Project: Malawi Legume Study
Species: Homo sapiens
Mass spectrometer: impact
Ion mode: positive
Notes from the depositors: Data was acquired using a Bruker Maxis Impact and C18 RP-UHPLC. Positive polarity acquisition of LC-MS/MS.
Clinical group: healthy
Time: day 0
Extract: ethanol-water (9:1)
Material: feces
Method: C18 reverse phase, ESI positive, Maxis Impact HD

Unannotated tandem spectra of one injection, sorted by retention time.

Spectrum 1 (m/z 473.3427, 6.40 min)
118.067,62;135.116,62;139.074,48;204.993,53;240.130,55;336.871,57;345.378,78;441.768,85;457.337,53;463.802,64;464.811,66;470.322,57;471.332,60;473.343,999

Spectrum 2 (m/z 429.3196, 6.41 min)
97.103,70;111.119,89;135.119,67;177.025,70;194.034,87;331.132,72;355.230,70;358.184,80;380.227,75;394.178,65;409.286,77;426.298,67;427.361,375;429.316,999

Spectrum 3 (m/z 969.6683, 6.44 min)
117.090,76;129.103,45;136.042,62;140.072,43;160.998,54;230.056,43;299.139,54;314.198,51;354.078,66;399.294,49;707.332,60;788.095,47;966.699,60;969.678,999

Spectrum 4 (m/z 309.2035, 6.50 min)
81.053,70;159.000,57;174.900,92;175.037,73;205.121,89;210.130,89;236.877,117;247.241,79;251.117,79;267.195,66;270.319,73;306.215,79;307.211,60;309.202,999

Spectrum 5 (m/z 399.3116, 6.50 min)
85.030,202;122.097,83;176.025,76;235.128,86;257.261,109;281.270,89;311.942,89;316.193,79;331.222,99;354.052,76;357.036,93;375.182,93;381.321,83;399.310,999

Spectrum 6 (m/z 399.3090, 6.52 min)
85.028,113;117.958,63;175.973,61;178.017,78;195.032,55;200.021,55;207.995,55;215.020,55;267.231,73;316.981,57;318.750,69;335.874,71;393.188,52;399.310,999

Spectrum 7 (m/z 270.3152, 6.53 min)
85.102,56;94.897,66;135.119,54;136.070,54;142.079,52;165.997,62;184.069,38;193.196,52;211.202,44;220.133,48;241.063,54;243.132,60;244.908,44;270.316,999

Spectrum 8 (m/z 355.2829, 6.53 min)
77.007,71;83.086,48;103.058,66;111.109,69;174.983,50;200.891,73;203.024,64;219.125,87;275.151,71;324.047,110;331.298,89;340.367,94;353.129,55;355.280,999

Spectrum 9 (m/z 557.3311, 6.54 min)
93.070,128;140.908,67;155.009,70;186.990,75;230.011,103;237.107,72;262.969,72;332.890,64;382.034,92;416.009,64;507.844,72;538.038,67;555.010,67;557.331,999

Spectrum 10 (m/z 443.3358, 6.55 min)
108.061,45;108.070,55;133.097,53;235.113,34;243.029,31;258.029,34;271.166,47;304.688,51;312.201,43;315.165,43;372.979,34;397.885,35;404.001,34;443.334,999

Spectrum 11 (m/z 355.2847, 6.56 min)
113.078,54;131.089,50;176.021,43;179.025,80;185.165,60;217.129,45;278.279,45;293.247,50;332.186,47;333.307,47;353.243,50;353.270,43;353.394,54;355.281,999

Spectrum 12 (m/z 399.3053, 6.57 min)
85.029,999;142.990,376;149.010,347;151.078,463;215.189,579;246.917,420;251.876,391;262.943,391;327.166,362;341.272,304;372.891,405;373.175,492;375.243,318;377.996,420

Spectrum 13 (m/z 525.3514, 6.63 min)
98.986,54;106.052,172;117.089,82;133.093,95;175.130,57;177.112,70;317.198,61;341.305,307;342.312,86;508.298,128;518.260,67;523.292,54;523.346,64;525.354,999

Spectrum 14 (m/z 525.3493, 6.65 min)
106.051,131;117.092,153;133.090,66;155.011,105;184.069,121;185.084,75;215.139,64;260.046,159;324.076,72;341.303,304;342.313,66;421.279,66;522.347,67;525.352,999

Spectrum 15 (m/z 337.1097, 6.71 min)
81.071,842;83.085,999;91.053,509;95.086,881;105.036,627;131.057,646;137.097,666;154.124,548;215.025,666;256.992,548;267.203,450;272.999,568;312.196,450;321.309,646

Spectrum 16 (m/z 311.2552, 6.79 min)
131.088,52;149.059,104;153.127,68;239.089,52;264.970,81;266.282,75;267.116,55;272.125,68;309.113,78;309.184,88;309.336,117;311.253,999

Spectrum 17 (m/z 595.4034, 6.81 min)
123.025,96;174.068,105;215.130,81;268.147,84;316.747,81;317.178,834;318.185,290;335.189,999;336.190,197;337.104,110;399.283,113;452.323,113;459.182,105;595.412,116

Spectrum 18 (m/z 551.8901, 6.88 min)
117.092,721;157.105,340;175.131,309;179.844,288;186.130,360;233.178,999;244.149,525;323.202,587;331.242,288;348.820,268;357.694,278;389.283,258;410.770,309;424.334,237

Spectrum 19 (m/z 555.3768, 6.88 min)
133.089,322;175.066,289;186.122,999;215.123,333;270.305,300;373.229,344;409.746,355;413.275,455;419.258,366;428.473,311;506.522,389;539.279,344;541.456,300;553.002,444

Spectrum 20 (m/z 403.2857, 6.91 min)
129.101,99;133.101,86;175.156,99;195.125,82;278.906,132;334.974,86;361.034,125;376.995,86;382.013,99;393.279,82;400.333,86;400.775,89;401.287,125;403.286,999

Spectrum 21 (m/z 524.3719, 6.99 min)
80.950,69;98.986,82;104.109,230;106.054,74;142.026,132;155.010,92;184.073,999;186.012,90;339.288,92;341.302,478;347.101,82;405.218,85;407.170,69;506.365,122

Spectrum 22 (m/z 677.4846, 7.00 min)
138.038,61;184.076,237;286.969,56;294.918,63;303.205,77;350.254,61;353.227,70;353.274,61;537.488,91;539.523,56;597.217,63;656.617,59;673.279,66;677.481,999

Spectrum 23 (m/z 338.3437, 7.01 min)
95.086,149;97.062,144;121.099,144;128.108,177;135.118,155;153.128,221;184.070,166;198.187,237;212.194,160;289.182,160;303.304,182;320.773,243;321.320,265;338.343,999

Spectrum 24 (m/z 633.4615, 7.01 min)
215.141,76;245.049,46;249.033,44;266.053,59;274.096,183;295.128,46;299.195,46;302.974,92;316.264,44;372.195,63;408.294,53;513.397,46;631.626,46;633.457,999

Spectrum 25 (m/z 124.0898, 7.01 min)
123.093,116;124.040,39;124.088,999

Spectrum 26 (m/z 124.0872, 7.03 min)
123.091,206;124.040,87;124.062,35;124.088,999

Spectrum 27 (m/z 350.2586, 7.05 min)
112.032,56;121.037,80;131.001,61;149.014,44;167.022,86;223.045,42;239.236,307;313.212,49;313.276,267;314.276,72;331.212,237;331.283,200;332.218,53;350.258,999

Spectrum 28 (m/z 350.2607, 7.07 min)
86.977,71;95.088,132;109.101,107;131.004,139;131.087,78;167.027,93;211.035,68;239.244,143;313.207,232;313.280,136;331.217,78;331.291,82;333.227,118;350.261,999

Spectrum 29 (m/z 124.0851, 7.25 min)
107.064,42;124.088,999

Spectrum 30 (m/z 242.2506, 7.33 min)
105.036,116;111.119,76;123.029,139;158.968,148;163.149,99;182.879,72;218.048,94;219.979,72;242.250,999

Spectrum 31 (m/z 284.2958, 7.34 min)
80.949,97;90.978,84;126.135,94;139.154,111;140.075,104;172.085,117;177.112,54;190.169,77;203.035,57;269.066,101;284.298,999

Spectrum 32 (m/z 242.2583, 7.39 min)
113.136,707;122.107,609;127.039,780;157.085,999;198.960,780;223.105,512

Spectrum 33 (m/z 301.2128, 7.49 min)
85.102,77;123.114,71;151.155,83;165.162,56;209.073,68;222.232,80;233.158,74;257.974,71;258.252,455;259.252,116;276.269,92;299.249,83;299.355,116;301.210,999

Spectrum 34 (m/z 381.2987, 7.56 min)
139.971,65;153.168,71;166.999,97;174.989,84;186.049,97;203.024,156;217.031,97;235.138,75;250.258,68;259.164,152;269.107,84;297.145,75;338.342,84;381.298,999

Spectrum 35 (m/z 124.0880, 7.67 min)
114.972,32;124.090,999

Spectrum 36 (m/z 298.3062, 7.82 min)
111.118,34;145.141,40;176.105,65;182.897,67;189.127,45;196.948,49;225.219,36;241.151,40;256.264,145;257.268,43;258.273,45;283.182,52;296.798,38;298.310,999

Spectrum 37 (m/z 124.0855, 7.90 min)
83.058,9;115.964,10;116.971,12;124.087,999

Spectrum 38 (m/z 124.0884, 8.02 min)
83.061,20;92.949,12;115.965,10;116.973,23;124.087,999

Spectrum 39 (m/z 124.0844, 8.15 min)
83.061,16;107.060,22;116.968,20;124.087,999

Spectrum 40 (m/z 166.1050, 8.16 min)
80.947,77;81.040,67;121.960,44;124.088,999;125.088,77;138.994,88;148.085,59

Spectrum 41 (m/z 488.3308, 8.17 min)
80.951,673;99.120,636;121.101,472;124.053,527;146.113,782;161.116,563;200.958,490;226.956,999;235.173,509;313.270,709;351.204,545;406.762,527;423.768,636;485.347,800

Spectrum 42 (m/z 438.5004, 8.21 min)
87.047,80;125.098,65;182.051,80;192.039,62;198.965,80;201.208,92;234.012,68;242.893,65;247.113,65;249.053,83;346.789,74;389.279,74;435.806,71;438.504,999

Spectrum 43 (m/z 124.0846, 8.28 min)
116.966,13;124.088,999

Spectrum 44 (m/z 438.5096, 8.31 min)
155.138,67;184.133,93;193.049,80;244.855,93;264.859,80;347.789,73;369.235,90;372.944,100;378.190,87;405.271,83;436.233,73;436.301,70;436.417,87;438.503,999

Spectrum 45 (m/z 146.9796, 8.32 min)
87.019,72;104.009,75;123.926,49;123.963,999;133.954,49;146.978,309

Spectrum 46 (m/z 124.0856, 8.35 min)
81.069,8;83.061,47;124.087,999

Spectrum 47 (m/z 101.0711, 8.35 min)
83.088,105;101.072,999

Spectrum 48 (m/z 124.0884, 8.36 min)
83.061,29;84.044,8;107.061,10;108.077,14;124.087,999

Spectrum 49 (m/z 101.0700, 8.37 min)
100.091,50;100.112,159;100.729,43;101.072,999;101.232,46

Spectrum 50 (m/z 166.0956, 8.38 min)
108.051,108;124.087,947;125.086,123;126.042,39;148.087,79;166.099,999

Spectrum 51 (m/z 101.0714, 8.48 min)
83.087,74;101.072,999

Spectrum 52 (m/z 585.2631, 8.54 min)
211.122,72;212.130,46;239.114,44;240.121,72;257.114,43;271.141,87;299.139,999;300.140,319;392.042,40;582.329,50;582.365,112;582.862,35;583.221,56;583.386,53

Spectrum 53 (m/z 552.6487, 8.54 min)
118.098,27;126.055,20;190.908,45;233.181,32;282.828,21;284.824,22;290.911,21;296.303,21;298.350,119;447.279,26;549.417,26;550.362,27;550.629,999;551.024,31

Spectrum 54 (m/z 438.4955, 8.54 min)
90.064,70;94.025,61;173.104,74;184.885,70;261.173,110;265.220,64;339.188,64;340.258,67;396.036,61;422.397,98;424.202,74;431.297,83;436.276,61;438.502,999

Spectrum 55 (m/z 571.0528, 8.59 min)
80.951,90;81.033,87;117.089,123;184.890,111;215.139,108;239.998,90;346.795,102;389.275,99;440.956,111;481.068,96;495.328,96;568.366,105;568.563,162;571.053,999

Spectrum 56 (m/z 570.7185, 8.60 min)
117.088,139;184.892,110;186.131,88;215.143,85;233.180,70;267.179,63;324.826,60;342.777,78;354.920,63;501.352,72;544.364,74;556.717,83;568.564,96;570.722,999

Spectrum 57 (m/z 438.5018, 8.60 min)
89.059,64;124.086,61;135.001,70;162.977,89;183.071,81;189.006,103;197.974,64;249.810,89;257.917,89;346.803,126;377.006,73;377.200,98;436.987,61;438.501,999

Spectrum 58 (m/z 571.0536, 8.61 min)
81.030,46;87.050,37;101.098,49;117.093,42;184.887,44;186.126,51;232.117,42;233.181,53;375.824,32;414.784,33;546.331,42;551.460,32;551.616,40;571.055,999

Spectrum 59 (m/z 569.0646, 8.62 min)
117.090,888;157.103,583;170.031,527;175.129,527;184.890,472;187.123,472;228.820,472;233.176,416;264.267,569;282.281,569;310.304,569;342.755,430;371.223,583;566.570,999

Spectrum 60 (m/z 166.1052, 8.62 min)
83.058,96;84.046,76;104.993,73;111.090,64;123.089,91;124.087,999;125.075,88;125.111,73;139.082,50;148.092,88;149.070,169

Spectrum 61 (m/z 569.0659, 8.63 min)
117.094,999;175.132,774;186.132,475;215.143,387;226.947,500;247.833,450;283.280,524;300.287,400;331.696,412;362.860,437;362.934,662;487.315,487;561.366,587;563.376,487

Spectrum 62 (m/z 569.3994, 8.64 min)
81.033,999;117.091,861;175.132,542;226.948,680;233.168,329;273.186,489;284.823,382;287.221,329;313.205,425;331.223,510;387.239,393;523.415,319;536.314,340;556.210,382

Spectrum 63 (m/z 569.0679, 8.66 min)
81.032,417;117.095,323;184.889,317;186.127,999;215.146,605;226.955,270;244.129,306;244.164,270;247.828,306;273.187,241;286.857,323;331.231,294;566.619,329;567.378,505

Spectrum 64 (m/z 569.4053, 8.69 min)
117.093,839;157.102,799;186.122,999;266.839,739;273.067,659;281.182,739;305.884,659;310.308,759;311.305,699;312.317,939;352.796,719;383.340,699;447.281,859;567.355,719

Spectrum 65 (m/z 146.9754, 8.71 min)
104.053,71;105.940,47;110.010,54;121.959,40;122.970,35;123.942,54;123.964,999;124.968,38;126.035,40;129.974,40;130.025,78;131.074,36;133.965,40;137.969,31

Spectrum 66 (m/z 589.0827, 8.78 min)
115.073,50;117.094,147;122.059,60;175.143,64;186.122,135;215.147,50;215.993,52;244.171,57;247.829,52;250.189,59;283.280,50;300.148,93;529.272,59;587.545,999

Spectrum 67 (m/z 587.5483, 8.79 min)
117.092,176;175.133,56;186.122,146;215.145,160;225.109,66;239.113,100;299.137,261;300.125,71;313.196,83;331.209,90;352.805,82;550.048,58;585.410,59;587.556,999

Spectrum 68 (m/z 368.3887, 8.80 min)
86.061,91;87.057,91;99.043,94;105.044,91;107.085,108;161.128,111;183.063,155;184.880,101;188.988,124;193.093,121;236.101,84;284.290,81;295.690,94;368.390,999

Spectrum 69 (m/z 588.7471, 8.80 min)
81.032,273;117.089,999;175.136,688;186.122,649;188.112,415;215.143,286;216.142,266;228.818,383;244.159,279;271.148,292;299.136,636;300.133,409;310.309,266;438.319,376

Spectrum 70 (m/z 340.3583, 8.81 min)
80.952,28;90.978,32;98.103,55;102.091,52;131.085,36;162.906,27;169.041,35;171.079,49;222.998,30;239.151,25;269.737,51;333.924,41;338.107,57;340.358,999

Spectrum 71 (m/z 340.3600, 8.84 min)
80.948,89;110.094,62;127.112,80;165.161,49;175.108,59;181.091,145;195.101,62;237.106,55;295.196,49;322.339,65;338.111,250;338.182,55;338.339,139;340.357,999

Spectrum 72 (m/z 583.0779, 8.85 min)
81.032,160;99.082,206;117.091,456;186.119,280;228.814,152;229.150,177;233.176,164;291.215,243;299.141,999;300.130,173;445.271,255;458.824,226;581.359,185;581.438,160

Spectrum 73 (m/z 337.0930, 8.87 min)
89.071,390;109.106,218;152.002,195;169.033,999;172.102,298;195.094,207;281.081,287;307.184,287;320.103,298;335.187,276;335.217,195

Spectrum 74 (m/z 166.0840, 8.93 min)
81.040,62;82.028,74;84.044,60;123.089,78;124.088,999;125.067,101;125.090,255;148.087,71;149.084,46

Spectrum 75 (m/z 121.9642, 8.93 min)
90.939,114;96.873,147;121.966,999

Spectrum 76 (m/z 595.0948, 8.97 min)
117.090,406;157.106,152;175.134,211;184.889,180;186.125,202;233.178,233;236.238,782;237.243,270;244.167,183;264.267,999;265.271,174;310.309,180;576.571,866;577.583,186

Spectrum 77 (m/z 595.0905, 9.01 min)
117.091,676;175.130,209;215.149,238;236.237,342;244.166,168;252.273,131;254.247,279;258.891,102;264.270,785;284.813,196;291.217,183;558.566,113;576.572,999;577.570,482

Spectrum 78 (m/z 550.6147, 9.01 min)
197.012,151;206.151,100;252.961,96;298.346,999;299.322,122;299.348,214;300.355,111;313.180,100;351.180,96;405.674,96;528.529,170;547.440,166;547.509,114;548.389,122

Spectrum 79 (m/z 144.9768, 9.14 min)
121.966,999;122.970,46;131.961,136

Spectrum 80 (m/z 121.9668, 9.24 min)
120.398,170;121.968,999

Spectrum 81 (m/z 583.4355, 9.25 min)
80.949,999;184.888,340;216.931,201;228.812,185;248.866,278;273.188,180;299.141,402;299.245,185;349.929,190;369.788,237;568.497,216;580.388,190;581.258,345;583.435,783

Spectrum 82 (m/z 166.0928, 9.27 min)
84.046,98;107.060,38;124.086,999;125.081,160;147.094,33;148.087,112;149.058,42;149.081,54

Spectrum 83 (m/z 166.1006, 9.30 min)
83.059,43;84.044,97;85.041,30;107.967,31;109.072,29;115.963,34;121.077,27;123.875,30;124.087,649;125.070,31;125.089,33;148.086,86;150.065,50;166.097,999

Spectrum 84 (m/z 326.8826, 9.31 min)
80.024,88;90.957,97;90.977,999;158.965,570;160.090,76;191.015,88;233.892,85;238.880,103;255.127,118;257.096,79;279.911,88;325.158,156;325.201,88;325.287,91

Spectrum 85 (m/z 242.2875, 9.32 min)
85.102,63;90.978,65;107.966,93;122.060,71;128.945,76;141.163,87;146.972,63;171.067,57;195.943,49;218.027,71;221.799,93;242.284,999

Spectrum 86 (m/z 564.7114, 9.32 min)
81.033,417;90.976,305;158.969,276;184.887,305;226.952,999;264.270,464;281.295,500;282.276,840;299.300,259;310.312,746;353.807,358;430.904,722;544.502,276;561.336,758

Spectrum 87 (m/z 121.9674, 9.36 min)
95.055,156;121.966,999

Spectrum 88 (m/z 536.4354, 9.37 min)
106.080,117;145.100,224;157.104,120;158.962,167;175.148,186;203.053,214;215.177,158;234.029,117;282.283,419;443.833,158;444.372,236;445.379,265;534.356,158;536.435,999

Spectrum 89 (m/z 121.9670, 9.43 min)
81.702,73;121.965,999

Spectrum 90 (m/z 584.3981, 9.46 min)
90.975,245;147.117,306;159.141,245;163.076,245;215.168,202;283.991,251;284.814,239;299.142,196;305.195,208;581.454,227;582.327,251;582.370,686;582.882,484;584.395,999

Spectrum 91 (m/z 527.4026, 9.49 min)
101.062,111;158.961,160;162.999,130;226.947,339;231.932,133;250.249,202;279.190,130;327.227,804;328.226,127;467.230,98;525.297,140;525.353,140;525.460,172;527.405,999
